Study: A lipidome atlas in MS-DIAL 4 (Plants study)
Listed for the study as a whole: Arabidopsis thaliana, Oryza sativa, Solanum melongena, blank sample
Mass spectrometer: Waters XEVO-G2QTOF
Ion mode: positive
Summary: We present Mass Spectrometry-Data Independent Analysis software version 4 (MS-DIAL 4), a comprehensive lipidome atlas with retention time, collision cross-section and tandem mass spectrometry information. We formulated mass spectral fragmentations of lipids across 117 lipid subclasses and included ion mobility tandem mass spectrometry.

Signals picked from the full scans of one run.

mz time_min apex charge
638.648 7.38 9.0e2 -
944.840 7.38 7.7e2 -
758.576 7.38 7.0e2 -
709.622 7.38 5.6e2 -
608.587 7.38 5.5e2 -
856.719 7.38 5.2e2 -
869.729 7.38 4.3e2 -
864.620 7.38 3.9e2 -
766.674 7.38 3.9e2 -
436.340 7.38 3.2e2 -
1038.884 7.39 1.6e3 -
752.664 7.39 6.1e2 -
728.683 7.39 4.6e2 -
691.498 7.39 3.6e2 -
794.701 7.39 2.7e3 1
982.276 7.39 2.3e3 -
1039.900 7.39 1.2e3 -
984.278 7.39 8.2e2 -
756.532 7.39 7.4e2 -
915.775 7.39 7.3e2 -
637.644 7.39 7.1e2 -
728.694 7.39 5.3e2 -
748.602 7.39 4.5e2 -
882.737 7.39 4.4e2 -
651.647 7.39 4.0e2 -
608.616 7.39 3.6e2 -
425.377 7.40 6.6e2 -
727.678 7.40 5.0e2 -
917.801 7.40 4.8e2 -
754.690 7.40 4.4e2 -
1033.828 7.40 3.9e2 -
895.539 7.40 3.9e2 -
981.277 7.40 2.0e3 -
594.477 7.40 2.0e3 -
111.093 7.40 1.3e3 -
279.161 7.40 1.1e3 -
449.339 7.40 8.5e2 -
237.166 7.40 5.9e2 -
553.429 7.40 5.4e2 -
1057.881 7.40 5.2e2 -
